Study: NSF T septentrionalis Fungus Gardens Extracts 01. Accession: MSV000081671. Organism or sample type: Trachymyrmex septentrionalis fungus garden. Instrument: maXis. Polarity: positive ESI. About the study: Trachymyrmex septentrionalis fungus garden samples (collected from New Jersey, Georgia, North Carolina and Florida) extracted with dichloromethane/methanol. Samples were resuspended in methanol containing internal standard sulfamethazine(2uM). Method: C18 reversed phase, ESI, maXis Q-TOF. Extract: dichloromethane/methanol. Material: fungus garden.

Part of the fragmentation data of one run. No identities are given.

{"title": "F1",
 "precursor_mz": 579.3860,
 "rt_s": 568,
 "mz_array": [579.3875, 577.4666, 577.3673, 517.3331, 482.3816, 467.2646, 466.2488, 465.2722, 465.2306, 429.2340, 414.3137, 409.4300, 394.3397, 382.2841, 325.2903, 302.1853, 289.2474, 283.1135, 279.1591, 269.1382, 227.1364, 221.1583],
 "intensity_array": [999, 36, 125, 41, 54, 155, 59, 52, 54, 36, 30, 31, 32, 32, 32, 40, 31, 31, 49, 36, 42, 65]}

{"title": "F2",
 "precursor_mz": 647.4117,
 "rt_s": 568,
 "mz_array": [647.4098, 645.5361, 645.4620, 629.5248, 588.3932, 587.3925, 538.3362, 536.2900, 535.2851, 533.3221, 475.2626, 415.2463, 310.2392, 299.1507, 282.1376, 281.1380, 263.1320, 254.0856, 235.1309, 227.1973, 193.1251, 177.1649],
 "intensity_array": [999, 85, 221, 73, 72, 184, 163, 72, 143, 77, 100, 82, 81, 66, 67, 282, 291, 67, 418, 75, 91, 72]}

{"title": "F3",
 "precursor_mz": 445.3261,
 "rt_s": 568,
 "mz_array": [445.3246, 443.3285, 443.1317, 428.4084, 427.2386, 400.3634, 400.3304, 399.3101, 376.1676, 334.1952, 316.2385, 275.1478, 235.0065, 218.1828, 209.1158],
 "intensity_array": [999, 62, 71, 70, 48, 76, 56, 93, 72, 101, 81, 70, 74, 54, 79]}

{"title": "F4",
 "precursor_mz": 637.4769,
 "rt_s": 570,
 "mz_array": [637.4798, 578.4532, 577.4517, 554.4095, 553.4261, 466.3345, 465.3305, 441.2966, 423.2844, 395.2907, 382.2761, 381.2722, 363.2677, 353.2065, 335.2718, 311.1574, 270.1441, 269.1487, 251.1393, 241.1547, 223.1418, 177.0548],
 "intensity_array": [291, 202, 244, 234, 418, 263, 600, 306, 711, 201, 353, 999, 484, 383, 179, 522, 299, 812, 336, 159, 592, 979]}

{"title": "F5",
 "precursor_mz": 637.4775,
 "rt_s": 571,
 "mz_array": [637.4731, 577.4561, 554.4231, 553.4178, 525.3497, 465.3276, 441.2931, 424.2887, 423.2874, 395.2953, 382.2879, 381.2729, 364.2621, 363.2625, 353.2038, 335.1956, 329.1699, 311.1554, 269.1520, 251.1350, 223.1443, 177.0542],
 "intensity_array": [342, 330, 307, 540, 412, 738, 608, 374, 923, 224, 226, 999, 216, 251, 293, 257, 170, 248, 762, 315, 612, 439]}

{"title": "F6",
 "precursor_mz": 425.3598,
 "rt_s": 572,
 "mz_array": [425.3611, 421.4618, 366.3474, 365.2760, 356.2048, 341.1845, 327.1296, 326.2881, 311.2250, 280.1802, 273.1871, 268.0805, 258.2360, 257.9685, 231.0485, 215.0178, 211.1465, 207.0457, 206.0030, 205.1303, 187.1121, 187.0018],
 "intensity_array": [999, 18, 30, 22, 36, 25, 28, 36, 31, 42, 35, 29, 30, 20, 30, 38, 28, 32, 32, 31, 43, 33]}

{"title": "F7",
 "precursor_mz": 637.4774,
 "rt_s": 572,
 "mz_array": [637.4743, 635.4381, 577.4531, 553.4206, 493.3910, 466.3344, 465.3328, 441.2970, 423.2870, 395.2941, 382.2763, 381.2706, 363.2590, 354.2029, 353.2072, 335.2693, 335.2007, 311.1675, 270.1429, 269.1502, 223.1442, 177.0522],
 "intensity_array": [221, 161, 387, 356, 279, 253, 861, 283, 608, 278, 278, 999, 203, 175, 855, 254, 425, 163, 187, 996, 613, 212]}

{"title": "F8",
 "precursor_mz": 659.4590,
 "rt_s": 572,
 "mz_array": [659.4643, 657.4337, 656.4493, 601.4454, 600.4409, 599.4438, 579.4756, 577.4616, 575.2584, 547.3419, 487.3134, 465.3339, 462.3148, 443.3278, 381.2740, 354.2069, 353.2076, 335.2007, 279.1558, 269.1498, 251.1388, 223.1385],
 "intensity_array": [999, 379, 88, 117, 177, 749, 63, 184, 60, 94, 98, 241, 63, 118, 139, 68, 179, 78, 66, 87, 83, 136]}

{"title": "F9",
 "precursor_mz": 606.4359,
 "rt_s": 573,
 "mz_array": [606.4340, 547.4158, 546.4110, 494.3105, 435.2985, 434.2881, 389.2881, 388.2827, 324.1732, 323.1674, 322.1638, 305.1553, 304.1531, 281.1540, 277.1636, 276.1578, 258.1531, 235.1334, 217.1210, 216.1351, 207.1362, 184.0780],
 "intensity_array": [295, 69, 96, 91, 75, 207, 29, 84, 41, 189, 999, 54, 136, 33, 48, 361, 50, 59, 35, 36, 36, 28]}

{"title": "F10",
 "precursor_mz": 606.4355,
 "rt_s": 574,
 "mz_array": [606.4352, 547.4178, 546.4117, 435.2940, 434.2908, 416.2789, 388.2818, 324.1700, 323.1697, 322.1646, 305.1583, 304.1529, 277.1608, 276.1584, 262.1441, 258.1502, 235.1349, 234.1470, 217.1229, 216.1365, 192.0644, 189.1308],
 "intensity_array": [118, 40, 69, 60, 316, 53, 94, 45, 167, 999, 63, 285, 45, 398, 32, 74, 61, 23, 63, 25, 45, 33]}

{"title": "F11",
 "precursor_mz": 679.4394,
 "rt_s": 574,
 "mz_array": [679.4390, 677.4680, 677.4136, 676.4573, 619.4170, 567.3146, 507.2913, 408.3648, 407.3693, 351.2487, 313.1679, 295.1479, 270.2377, 258.1016, 257.1019, 240.0935, 239.0918, 237.0795, 221.0834, 219.0658, 195.0977, 193.0845],
 "intensity_array": [999, 77, 386, 63, 237, 86, 93, 88, 93, 70, 113, 71, 73, 117, 170, 143, 632, 138, 135, 75, 74, 92]}

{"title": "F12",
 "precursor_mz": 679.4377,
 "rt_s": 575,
 "mz_array": [679.4339, 677.4973, 677.4325, 676.4554, 619.4125, 617.3970, 567.3028, 563.5197, 507.2863, 407.3705, 276.1557, 271.2387, 269.2259, 257.1017, 255.2079, 249.1032, 239.0930, 237.0808, 221.1007, 221.0796, 193.0852, 184.0731],
 "intensity_array": [999, 129, 279, 84, 123, 48, 54, 81, 55, 51, 49, 68, 74, 236, 53, 48, 400, 133, 55, 75, 71, 74]}

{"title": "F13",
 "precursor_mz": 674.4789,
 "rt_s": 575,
 "mz_array": [672.6436, 672.4932, 672.4381, 671.4866, 633.4582, 617.4042, 577.5091, 576.5049, 575.6144, 575.5076, 565.2944, 383.2274, 335.2228, 313.2772, 311.1424, 247.1025, 240.0961, 239.0910, 237.0734, 221.0775, 212.1234, 193.0869],
 "intensity_array": [206, 336, 201, 658, 197, 229, 309, 249, 210, 591, 291, 206, 229, 327, 211, 195, 296, 999, 495, 777, 320, 612]}

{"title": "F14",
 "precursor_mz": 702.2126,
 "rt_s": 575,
 "mz_array": [430.0905, 429.0889, 373.0868, 371.0976, 361.0248, 360.0269, 359.0297, 357.0687, 356.0703, 355.0694, 341.0173, 303.0182, 300.0652, 299.0618, 297.0862, 286.0094, 285.0115, 281.0508, 266.9996, 225.0418, 224.0646, 223.0631],
 "intensity_array": [83, 158, 100, 93, 79, 193, 453, 221, 304, 999, 192, 98, 109, 531, 71, 98, 220, 107, 108, 172, 94, 256]}

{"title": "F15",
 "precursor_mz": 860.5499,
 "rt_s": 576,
 "mz_array": [860.5475, 858.5428, 804.4916, 801.5244, 800.5557, 800.5217, 705.4766, 688.4017, 544.3546, 505.2921, 459.0922, 449.1973, 434.2554, 360.1790, 355.0747, 337.1276, 333.1854, 287.1404, 283.1208, 283.0176, 264.2677, 246.1895],
 "intensity_array": [999, 58, 30, 108, 62, 63, 34, 50, 32, 32, 30, 32, 30, 35, 34, 45, 41, 34, 55, 95, 48, 31]}

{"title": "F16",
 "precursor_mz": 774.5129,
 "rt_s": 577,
 "mz_array": [774.5108, 772.5577, 772.4891, 715.4933, 714.4893, 662.3897, 636.4830, 612.5141, 602.3580, 575.5026, 449.9524, 444.2469, 352.1761, 349.2346, 334.1691, 332.1460, 297.1322, 293.1023, 288.1592, 277.1085, 261.1715, 184.0743],
 "intensity_array": [999, 35, 41, 74, 148, 29, 25, 28, 51, 30, 25, 24, 40, 26, 62, 31, 28, 24, 48, 22, 29, 262]}

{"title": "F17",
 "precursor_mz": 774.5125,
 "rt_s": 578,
 "mz_array": [774.5147, 772.4938, 771.5029, 718.4784, 716.4985, 715.4921, 714.4909, 713.4830, 712.4801, 696.5033, 662.3837, 602.3671, 352.1767, 336.1713, 335.1698, 334.1638, 316.1541, 306.1688, 304.1484, 295.1168, 247.2424, 184.0754],
 "intensity_array": [999, 80, 18, 16, 25, 63, 113, 16, 18, 23, 34, 16, 35, 17, 49, 112, 19, 22, 17, 50, 16, 176]}

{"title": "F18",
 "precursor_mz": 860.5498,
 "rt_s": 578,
 "mz_array": [860.5513, 858.6796, 858.5254, 801.5286, 800.5315, 798.5045, 782.5476, 722.5258, 520.5021, 487.2734, 452.2534, 385.2204, 379.1985, 378.1896, 376.1647, 365.1647, 360.1808, 358.1682, 269.2157, 264.2667, 247.2510, 181.0835],
 "intensity_array": [999, 26, 77, 109, 135, 25, 30, 25, 36, 31, 28, 25, 25, 59, 25, 26, 36, 23, 25, 31, 29, 24]}

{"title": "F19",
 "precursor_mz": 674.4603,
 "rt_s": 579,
 "mz_array": [674.4592, 672.4452, 671.4738, 576.5120, 575.5079, 562.3356, 533.3752, 477.3198, 421.2531, 392.2894, 391.2809, 368.2021, 336.2254, 335.2184, 313.2756, 312.1405, 294.1335, 293.1689, 263.2425, 256.1510, 237.0665, 220.1354],
 "intensity_array": [999, 158, 179, 116, 264, 79, 80, 93, 319, 89, 450, 95, 83, 427, 102, 141, 327, 183, 89, 80, 75, 84]}

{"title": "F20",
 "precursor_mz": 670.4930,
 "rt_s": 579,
 "mz_array": [668.6029, 611.4669, 610.4659, 575.5053, 541.3398, 431.2698, 424.2602, 396.2899, 391.2833, 368.2048, 335.2211, 327.1742, 312.1492, 295.1424, 294.1324, 284.1517, 256.1540, 250.1456, 237.0742, 227.1234, 220.1352, 210.0785],
 "intensity_array": [85, 132, 227, 154, 170, 80, 148, 112, 103, 169, 149, 97, 140, 109, 999, 133, 106, 183, 118, 119, 141, 103]}

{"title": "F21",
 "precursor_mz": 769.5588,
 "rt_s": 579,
 "mz_array": [767.5115, 714.4804, 712.4661, 464.3018, 408.2381, 390.2354, 365.1697, 362.2278, 352.1740, 350.1546, 335.2592, 335.1695, 334.1651, 332.1461, 316.1462, 307.1746, 306.1750, 295.1159, 288.1659, 283.1154, 277.1127, 184.0732],
 "intensity_array": [96, 94, 102, 82, 189, 121, 66, 121, 251, 118, 68, 211, 999, 253, 74, 110, 297, 95, 138, 74, 95, 400]}

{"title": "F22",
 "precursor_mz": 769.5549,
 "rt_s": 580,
 "mz_array": [769.5447, 767.4957, 712.4638, 408.2382, 354.1794, 353.1754, 352.1777, 350.1559, 335.1656, 334.1657, 333.1559, 332.1562, 317.1568, 316.1569, 306.1673, 305.1530, 295.1217, 288.1595, 242.1574, 241.1457, 233.1641, 184.0727],
 "intensity_array": [140, 71, 96, 158, 113, 78, 481, 147, 258, 999, 88, 237, 87, 124, 278, 77, 89, 295, 117, 69, 86, 350]}

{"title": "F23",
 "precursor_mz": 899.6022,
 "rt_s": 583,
 "mz_array": [899.6037, 842.5538, 682.4329, 681.4401, 623.2685, 605.2372, 600.4938, 599.4933, 545.3667, 545.2189, 406.1875, 405.1693, 388.1730, 370.1659, 341.2988, 323.0565, 287.1620, 268.0096, 243.2060, 220.1798, 219.1745, 204.1364],
 "intensity_array": [999, 17, 36, 27, 23, 38, 25, 14, 14, 19, 70, 14, 15, 13, 15, 16, 20, 19, 14, 32, 200, 15]}

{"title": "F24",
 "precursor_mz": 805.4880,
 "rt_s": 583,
 "mz_array": [802.5527, 750.5386, 747.4993, 745.4860, 732.4230, 731.4177, 677.3652, 675.3642, 635.3595, 623.4991, 619.3013, 583.3642, 581.2255, 565.2419, 563.2312, 528.3028, 527.2963, 472.2374, 471.2366, 415.1729, 311.1154, 184.0724],
 "intensity_array": [85, 98, 107, 72, 87, 179, 70, 70, 70, 65, 114, 110, 73, 62, 143, 114, 474, 179, 571, 999, 70, 174]}

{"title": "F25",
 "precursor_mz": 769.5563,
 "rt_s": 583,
 "mz_array": [712.4700, 421.2629, 408.2422, 372.2072, 362.2296, 353.1806, 352.1753, 351.1605, 350.1631, 336.1702, 335.1685, 334.1661, 332.1496, 316.1556, 306.1679, 289.1591, 288.1586, 270.1487, 260.1605, 242.1541, 233.1649, 184.0693],
 "intensity_array": [63, 51, 101, 44, 49, 210, 612, 84, 137, 58, 191, 999, 190, 245, 136, 65, 198, 98, 62, 55, 61, 90]}

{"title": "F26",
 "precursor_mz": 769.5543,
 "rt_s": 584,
 "mz_array": [714.4929, 712.4750, 605.4153, 600.3571, 486.3476, 430.3003, 421.2548, 408.2359, 353.1775, 352.1760, 350.1631, 336.1777, 335.1684, 334.1653, 332.1529, 316.1582, 306.1685, 288.1625, 270.1505, 261.1489, 260.1634, 184.0724],
 "intensity_array": [62, 161, 69, 62, 59, 96, 117, 104, 135, 548, 80, 56, 236, 999, 152, 257, 179, 92, 81, 58, 83, 83]}

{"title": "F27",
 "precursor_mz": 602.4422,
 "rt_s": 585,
 "mz_array": [602.4357, 600.4293, 582.4753, 521.3844, 493.3998, 491.3144, 490.3112, 489.3164, 488.3000, 391.2462, 378.1883, 308.1553, 306.2469, 256.1432, 245.1260, 234.1183, 229.0020, 227.0933, 225.0758, 210.0862, 204.1431, 192.1312],
 "intensity_array": [999, 209, 43, 34, 39, 110, 404, 39, 138, 42, 39, 40, 47, 37, 39, 43, 72, 130, 170, 37, 36, 37]}

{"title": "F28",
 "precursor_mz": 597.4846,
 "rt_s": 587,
 "mz_array": [488.2977, 376.1691, 338.1952, 283.1296, 282.1343, 280.1205, 265.1293, 264.1242, 263.1107, 262.1081, 254.1394, 236.1284, 220.0966, 218.1170, 217.1044, 216.1090, 193.1388, 192.1390, 191.1252, 191.1089, 190.1229, 184.0605],
 "intensity_array": [176, 58, 38, 40, 178, 35, 147, 999, 40, 267, 38, 128, 167, 135, 38, 37, 40, 317, 56, 48, 209, 43]}

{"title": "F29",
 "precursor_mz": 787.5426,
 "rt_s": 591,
 "mz_array": [787.5455, 785.6733, 785.5959, 784.5768, 729.5361, 728.5219, 727.5273, 706.5378, 705.5391, 675.4241, 603.5739, 602.5234, 527.4412, 496.3034, 441.2720, 435.3783, 417.2006, 369.2072, 311.1085, 227.1477, 185.0716, 184.0721],
 "intensity_array": [999, 47, 108, 63, 77, 143, 308, 68, 125, 73, 44, 45, 46, 51, 55, 46, 56, 43, 52, 44, 50, 891]}

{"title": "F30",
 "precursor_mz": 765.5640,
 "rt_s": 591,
 "mz_array": [705.5265, 577.5093, 547.4190, 478.2988, 463.2758, 445.2628, 435.2879, 421.2719, 389.2037, 379.2113, 371.1922, 362.2130, 361.2079, 345.2191, 343.1965, 328.1971, 317.2214, 306.1500, 305.1444, 303.2018, 219.1728, 183.1244],
 "intensity_array": [446, 278, 205, 185, 249, 176, 252, 178, 999, 181, 278, 204, 297, 852, 248, 189, 414, 357, 501, 169, 197, 208]}

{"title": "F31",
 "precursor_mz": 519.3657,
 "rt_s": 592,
 "mz_array": [519.3681, 516.2649, 501.4353, 471.4082, 458.4479, 419.2253, 408.2625, 407.2422, 365.1765, 364.1695, 363.1703, 333.1707, 324.1515, 308.1135, 307.1100, 299.0579, 295.1156, 265.0098, 251.0434, 250.1535, 249.0384, 225.0426],
 "intensity_array": [999, 41, 50, 41, 37, 40, 91, 358, 58, 98, 140, 41, 42, 70, 169, 48, 70, 56, 57, 63, 69, 46]}

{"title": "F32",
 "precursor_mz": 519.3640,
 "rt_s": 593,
 "mz_array": [519.3666, 517.3827, 517.3355, 501.4985, 465.2483, 459.4381, 407.2415, 405.2777, 373.3875, 372.3691, 364.1794, 363.1759, 309.1163, 307.1104, 296.1565, 277.2054, 251.0647, 242.2480, 217.1922, 197.1596, 185.1597, 165.0984],
 "intensity_array": [999, 186, 117, 112, 84, 77, 651, 78, 99, 84, 221, 205, 100, 316, 82, 82, 107, 81, 80, 132, 90, 91]}

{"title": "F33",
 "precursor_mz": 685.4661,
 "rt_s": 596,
 "mz_array": [685.4647, 683.6274, 683.4950, 628.3358, 627.4574, 624.4792, 621.3174, 570.4687, 556.2687, 519.3723, 484.3809, 383.2536, 382.2304, 309.1342, 291.1243, 289.1830, 284.1661, 283.1220, 281.1448, 263.1287, 243.2261, 235.1301],
 "intensity_array": [999, 53, 70, 68, 45, 188, 50, 68, 45, 161, 53, 48, 57, 535, 80, 60, 53, 46, 45, 99, 58, 49]}

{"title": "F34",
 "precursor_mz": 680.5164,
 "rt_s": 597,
 "mz_array": [680.5182, 597.4700, 596.4827, 595.4662, 483.3502, 466.3383, 465.3312, 421.2685, 392.2628, 391.2583, 367.1268, 354.2047, 353.2087, 281.1446, 279.1354, 277.3105, 237.2226, 233.1290, 231.1122, 199.0973, 178.1414, 177.0545],
 "intensity_array": [143, 69, 141, 259, 169, 185, 253, 155, 264, 999, 68, 118, 194, 79, 385, 72, 82, 136, 88, 71, 75, 105]}

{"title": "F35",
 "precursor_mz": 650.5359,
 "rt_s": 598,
 "mz_array": [648.6485, 648.5305, 633.1888, 615.4463, 548.4000, 539.3521, 509.4535, 493.3289, 488.3832, 390.2224, 338.2828, 337.2719, 335.2607, 320.1886, 282.2769, 276.2297, 263.2355, 219.2082, 218.1124, 188.0138, 184.0754, 179.1522],
 "intensity_array": [415, 535, 303, 296, 503, 376, 436, 320, 359, 306, 711, 968, 999, 310, 338, 292, 422, 369, 401, 355, 394, 303]}

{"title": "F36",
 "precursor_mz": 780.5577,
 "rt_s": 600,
 "mz_array": [780.5559, 778.5660, 778.5316, 777.6406, 723.6469, 722.6174, 719.5505, 707.5466, 705.5349, 693.9919, 607.4332, 591.5306, 551.3637, 495.3045, 436.3006, 435.2773, 431.0966, 355.0559, 309.0938, 233.1737, 203.1261, 184.0739],
 "intensity_array": [437, 132, 203, 133, 367, 584, 162, 139, 315, 163, 418, 145, 342, 194, 116, 125, 174, 130, 158, 185, 207, 999]}

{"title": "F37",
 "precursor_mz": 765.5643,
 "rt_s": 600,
 "mz_array": [765.5609, 763.5572, 763.5013, 705.5366, 578.5161, 575.5079, 566.3592, 520.3022, 492.3413, 490.0602, 479.9814, 477.2946, 441.2529, 435.2774, 390.2765, 311.3098, 305.1515, 299.0565, 257.2214, 237.2151, 192.1371, 184.0682],
 "intensity_array": [596, 418, 501, 999, 458, 777, 248, 265, 276, 265, 268, 337, 294, 679, 251, 325, 357, 265, 256, 251, 325, 259]}

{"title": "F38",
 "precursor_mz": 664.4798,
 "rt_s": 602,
 "mz_array": [664.4777, 553.3481, 552.3566, 511.3468, 509.3631, 508.3642, 493.3357, 492.3297, 441.2225, 440.2242, 407.3344, 391.3499, 380.2065, 346.2665, 336.2162, 309.2732, 286.1143, 260.1266, 235.1641, 234.1452, 233.1857, 225.1690],
 "intensity_array": [999, 119, 522, 60, 66, 123, 58, 128, 59, 408, 58, 56, 113, 58, 55, 51, 51, 61, 53, 79, 54, 54]}

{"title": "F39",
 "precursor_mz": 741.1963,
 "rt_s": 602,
 "mz_array": [603.5316, 360.0278, 359.0302, 356.0735, 355.0693, 344.9746, 341.0113, 328.9679, 326.9623, 301.0556, 300.0726, 299.0625, 281.0547, 276.2756, 262.2563, 259.2437, 241.0676, 239.0937, 239.0583, 225.0433, 223.0597, 197.0840],
 "intensity_array": [109, 236, 395, 90, 93, 136, 142, 94, 141, 100, 87, 999, 122, 108, 110, 83, 85, 301, 320, 133, 85, 114]}

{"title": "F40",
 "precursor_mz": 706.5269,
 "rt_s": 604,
 "mz_array": [706.5230, 703.4989, 595.4075, 594.4015, 589.5150, 552.4122, 551.4146, 550.4076, 482.2773, 434.0845, 424.3577, 423.3543, 370.1541, 357.0648, 349.2654, 324.1418, 310.2401, 288.1245, 265.1830, 259.2442, 249.1394, 223.0605],
 "intensity_array": [999, 95, 116, 234, 143, 88, 106, 251, 144, 85, 81, 230, 112, 132, 88, 90, 84, 84, 123, 82, 82, 82]}

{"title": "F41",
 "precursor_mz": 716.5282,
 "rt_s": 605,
 "mz_array": [714.4928, 611.4811, 575.4974, 538.5159, 481.3498, 425.2756, 424.3619, 424.2707, 423.3640, 345.2388, 339.1379, 285.0957, 268.0868, 267.1192, 267.0856, 265.0697, 264.2709, 263.2392, 262.2591, 250.0750, 249.0753, 221.0798],
 "intensity_array": [136, 132, 458, 136, 158, 255, 161, 373, 273, 129, 138, 428, 151, 141, 999, 342, 136, 213, 130, 145, 516, 329]}

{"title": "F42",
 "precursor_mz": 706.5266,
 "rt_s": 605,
 "mz_array": [706.5228, 633.4583, 596.4177, 595.4058, 594.3988, 592.5405, 590.5160, 589.5101, 563.4999, 531.3763, 482.2722, 447.2510, 438.2841, 436.2687, 423.3618, 418.2601, 405.3466, 370.1495, 334.1329, 306.1363, 244.1298, 223.0685],
 "intensity_array": [999, 69, 103, 260, 558, 68, 63, 74, 62, 114, 159, 80, 70, 64, 103, 79, 59, 61, 74, 90, 62, 61]}

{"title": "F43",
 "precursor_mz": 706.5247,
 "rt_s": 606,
 "mz_array": [706.5306, 595.3967, 594.3994, 591.5402, 576.3875, 548.3849, 482.2722, 464.2695, 453.3377, 436.2646, 428.2383, 424.3563, 423.3557, 418.2537, 370.1525, 352.1395, 326.1586, 324.1436, 306.1331, 260.1290, 251.0920, 177.0878],
 "intensity_array": [999, 243, 719, 45, 43, 41, 196, 44, 65, 61, 46, 45, 115, 49, 44, 76, 51, 96, 141, 40, 43, 57]}

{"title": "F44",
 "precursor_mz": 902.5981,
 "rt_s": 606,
 "mz_array": [902.5999, 900.5949, 898.5589, 873.5732, 843.5771, 842.5760, 624.2592, 623.2541, 606.2355, 605.2374, 596.2592, 570.4475, 502.3350, 462.2494, 461.3666, 417.2568, 407.1875, 364.1992, 328.1502, 310.1428, 309.1324, 283.1147],
 "intensity_array": [999, 104, 72, 88, 70, 101, 158, 367, 123, 120, 62, 52, 55, 75, 60, 64, 140, 66, 55, 59, 121, 53]}

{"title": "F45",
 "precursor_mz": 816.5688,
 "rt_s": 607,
 "mz_array": [816.5588, 814.5494, 813.5551, 759.5050, 757.5510, 756.5461, 517.3759, 515.9688, 380.1692, 379.1753, 364.1590, 362.1629, 325.1305, 323.1136, 284.1178, 283.1126, 281.0961, 275.2005, 275.0910, 265.1047, 263.0907, 237.1125],
 "intensity_array": [999, 115, 46, 46, 87, 116, 52, 44, 68, 53, 55, 89, 96, 146, 70, 210, 53, 55, 47, 58, 102, 85]}

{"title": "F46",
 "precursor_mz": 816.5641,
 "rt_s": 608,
 "mz_array": [816.5590, 815.0300, 814.5402, 761.5284, 759.5211, 757.5376, 756.5390, 395.2351, 379.1747, 363.1637, 362.1561, 343.1346, 325.1293, 323.1211, 320.1549, 293.1723, 283.1177, 281.1025, 265.1089, 263.0928, 247.0928, 237.1098],
 "intensity_array": [999, 75, 209, 44, 46, 44, 159, 75, 49, 98, 118, 51, 62, 96, 59, 45, 368, 132, 104, 56, 52, 126]}

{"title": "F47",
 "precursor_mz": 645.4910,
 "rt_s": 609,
 "mz_array": [642.5858, 497.3842, 491.3448, 490.3503, 470.3375, 469.3573, 406.2271, 378.2275, 350.1689, 338.2369, 337.2324, 335.2639, 310.2029, 309.2024, 304.1610, 286.1390, 265.1775, 217.1217, 193.1198, 190.1203, 178.0923, 177.0899],
 "intensity_array": [77, 73, 70, 84, 64, 175, 141, 301, 79, 110, 338, 95, 77, 413, 139, 120, 406, 93, 540, 66, 161, 999]}

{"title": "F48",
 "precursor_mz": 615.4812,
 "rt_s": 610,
 "mz_array": [566.4772, 560.4421, 498.3837, 497.3798, 470.3579, 469.3524, 354.2719, 338.2380, 337.2333, 325.2368, 310.2047, 309.2012, 252.1400, 241.0730, 207.0634, 195.0645, 194.1183, 193.1189, 191.1052, 179.1070, 178.0931, 177.0878],
 "intensity_array": [44, 44, 75, 126, 46, 310, 70, 140, 673, 101, 186, 369, 45, 77, 40, 73, 129, 999, 40, 44, 201, 972]}

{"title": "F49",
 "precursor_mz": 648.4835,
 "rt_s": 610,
 "mz_array": [491.3499, 490.3508, 407.2329, 406.2216, 379.2308, 378.2271, 361.2276, 360.2141, 338.2334, 337.2362, 332.2243, 322.1638, 310.2108, 309.2018, 304.1543, 286.1434, 276.1598, 266.1864, 265.1779, 245.1216, 190.1202, 177.0887],
 "intensity_array": [142, 123, 237, 256, 305, 815, 135, 133, 131, 130, 130, 272, 183, 167, 428, 999, 212, 125, 317, 140, 136, 712]}

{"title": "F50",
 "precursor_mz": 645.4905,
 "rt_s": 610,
 "mz_array": [629.5241, 470.3490, 434.2884, 406.2239, 378.2294, 350.1532, 337.2361, 322.1643, 309.2039, 304.1517, 287.1462, 286.1446, 276.1554, 265.1763, 245.1163, 244.1321, 227.1086, 198.1301, 193.1230, 190.1224, 178.0933, 177.0904],
 "intensity_array": [86, 127, 155, 204, 910, 112, 324, 197, 245, 474, 151, 386, 161, 393, 133, 122, 141, 100, 394, 323, 155, 999]}

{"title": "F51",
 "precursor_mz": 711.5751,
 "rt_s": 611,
 "mz_array": [708.5329, 595.3938, 481.3312, 480.3289, 442.2807, 435.3874, 431.3564, 424.2687, 391.2569, 368.1993, 323.1335, 322.1289, 304.1182, 294.1331, 278.1370, 260.1903, 259.1922, 251.1492, 247.1452, 209.1845, 195.1773, 177.1630],
 "intensity_array": [345, 250, 199, 646, 246, 324, 305, 706, 368, 264, 386, 708, 278, 377, 819, 312, 999, 284, 213, 232, 363, 306]}

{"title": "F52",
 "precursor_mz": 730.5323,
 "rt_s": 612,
 "mz_array": [728.5055, 727.5242, 618.3956, 616.3896, 589.5237, 298.0860, 291.1410, 290.1346, 287.2168, 281.1074, 279.0895, 259.1918, 257.1057, 255.0861, 241.1790, 239.0910, 237.0741, 225.0769, 221.0789, 197.0599, 195.1008, 193.0899],
 "intensity_array": [999, 142, 227, 188, 260, 141, 186, 168, 151, 265, 183, 207, 248, 595, 153, 840, 666, 143, 485, 137, 704, 175]}

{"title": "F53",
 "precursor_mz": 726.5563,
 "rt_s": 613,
 "mz_array": [667.5251, 666.5294, 554.4105, 512.3606, 470.3473, 452.3304, 443.2788, 442.2755, 358.2194, 340.2072, 337.1491, 336.1446, 322.2017, 318.1321, 290.1408, 257.0995, 246.1491, 244.1318, 237.0760, 228.0866, 211.0599, 182.0813],
 "intensity_array": [250, 240, 569, 188, 419, 344, 222, 223, 306, 443, 250, 999, 223, 491, 847, 196, 780, 512, 255, 601, 181, 190]}

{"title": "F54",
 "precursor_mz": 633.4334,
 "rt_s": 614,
 "mz_array": [633.4283, 631.4868, 577.3712, 573.4097, 536.4456, 523.3223, 522.3094, 521.3079, 470.3851, 464.3929, 391.2848, 319.2249, 265.1922, 262.2500, 242.0764, 241.0705, 224.0662, 223.0599, 217.1241, 197.0794, 195.0678, 180.1097],
 "intensity_array": [999, 122, 59, 44, 48, 63, 268, 378, 50, 52, 44, 63, 44, 73, 63, 255, 81, 135, 55, 57, 125, 57]}

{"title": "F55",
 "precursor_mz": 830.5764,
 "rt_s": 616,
 "mz_array": [830.5731, 828.5556, 771.5436, 770.5491, 769.5292, 768.5419, 669.5968, 668.5966, 652.4050, 651.5674, 650.5741, 635.5044, 575.4080, 498.4165, 346.2293, 335.1715, 334.1673, 307.1737, 306.2190, 298.1358, 297.1380, 295.1161],
 "intensity_array": [999, 90, 36, 124, 31, 34, 30, 46, 25, 50, 62, 23, 24, 39, 24, 110, 97, 27, 24, 24, 39, 27]}

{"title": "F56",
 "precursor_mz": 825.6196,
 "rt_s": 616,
 "mz_array": [823.5751, 822.0092, 770.5557, 768.5275, 650.5742, 611.4692, 604.3109, 498.3442, 480.3296, 443.2891, 353.1749, 352.1746, 351.1606, 350.1611, 336.1665, 335.1658, 334.1639, 332.1470, 306.1661, 288.1610, 283.1150, 261.1591],
 "intensity_array": [58, 42, 48, 46, 53, 39, 40, 45, 104, 42, 96, 130, 49, 220, 48, 218, 999, 193, 159, 135, 46, 41]}

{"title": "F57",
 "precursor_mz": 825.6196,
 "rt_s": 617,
 "mz_array": [823.5705, 768.5266, 657.4995, 498.3500, 492.3407, 480.3333, 464.3084, 353.1812, 352.1754, 350.1943, 350.1568, 336.1707, 335.1681, 334.1635, 332.1430, 316.1506, 314.1279, 306.1738, 304.1558, 288.1625, 283.1137, 260.1671],
 "intensity_array": [43, 39, 38, 38, 35, 78, 34, 78, 380, 51, 63, 38, 155, 999, 136, 55, 50, 74, 61, 112, 42, 38]}

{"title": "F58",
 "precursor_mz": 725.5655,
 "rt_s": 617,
 "mz_array": [391.2795, 354.2248, 340.2185, 336.1419, 318.1339, 316.1151, 312.1432, 308.1481, 295.1346, 294.1330, 292.1551, 291.1403, 290.1400, 276.1273, 266.1385, 250.1534, 248.1279, 246.1476, 245.1405, 244.1342, 237.0760, 228.0862],
 "intensity_array": [76, 107, 84, 157, 164, 78, 177, 124, 185, 999, 79, 83, 247, 92, 216, 73, 146, 145, 82, 166, 95, 103]}

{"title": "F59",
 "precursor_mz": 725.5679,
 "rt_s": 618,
 "mz_array": [722.5339, 706.6285, 666.5337, 554.4163, 453.3509, 340.2105, 336.1446, 318.1355, 312.1470, 308.1492, 295.1382, 294.1319, 290.1374, 276.1283, 266.1401, 250.1450, 248.1289, 246.1458, 244.1342, 237.0748, 220.1324, 202.1211],
 "intensity_array": [63, 85, 64, 56, 53, 104, 107, 58, 116, 98, 135, 999, 162, 88, 149, 164, 228, 57, 116, 249, 156, 84]}

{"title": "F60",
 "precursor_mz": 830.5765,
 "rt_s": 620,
 "mz_array": [830.5745, 828.5618, 777.6185, 771.5505, 770.5495, 768.5280, 719.4467, 718.4515, 598.3904, 354.1897, 353.1778, 352.1775, 335.1679, 334.1636, 332.1538, 311.2425, 298.1405, 295.1197, 289.1664, 288.1586, 259.1902, 259.0972],
 "intensity_array": [999, 45, 13, 54, 128, 11, 11, 24, 11, 18, 23, 52, 41, 104, 11, 14, 11, 33, 13, 22, 12, 10]}

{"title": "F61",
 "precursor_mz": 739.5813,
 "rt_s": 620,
 "mz_array": [735.5080, 600.5029, 599.4997, 552.5046, 422.2188, 337.2795, 309.1476, 308.1501, 307.2202, 307.1360, 306.1322, 290.1383, 288.1221, 280.1564, 276.2666, 263.2302, 262.1445, 235.1610, 234.1529, 215.1849, 207.1349, 195.0056],
 "intensity_array": [32, 116, 404, 52, 38, 35, 129, 999, 31, 44, 142, 110, 92, 40, 38, 45, 89, 43, 119, 33, 47, 33]}

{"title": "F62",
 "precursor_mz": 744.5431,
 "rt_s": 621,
 "mz_array": [744.5378, 742.5482, 688.5095, 685.5226, 684.5174, 666.5235, 632.4090, 630.4014, 600.5079, 599.5053, 564.5300, 548.5347, 546.5291, 309.1480, 308.1524, 282.2769, 275.0880, 264.2705, 253.1062, 252.2687, 213.0754, 208.2060],
 "intensity_array": [999, 171, 63, 88, 83, 69, 124, 45, 118, 67, 80, 68, 132, 80, 86, 48, 55, 315, 113, 65, 85, 74]}

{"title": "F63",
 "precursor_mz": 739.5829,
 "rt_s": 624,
 "mz_array": [682.4932, 600.5114, 599.5026, 326.1606, 324.1442, 310.1520, 309.1516, 308.1501, 307.1350, 306.1335, 291.1416, 290.1386, 288.1242, 280.1557, 272.1270, 262.1436, 245.1350, 244.1327, 216.1393],
 "intensity_array": [25, 36, 116, 56, 28, 31, 195, 999, 22, 92, 34, 181, 91, 100, 24, 80, 23, 77, 55]}
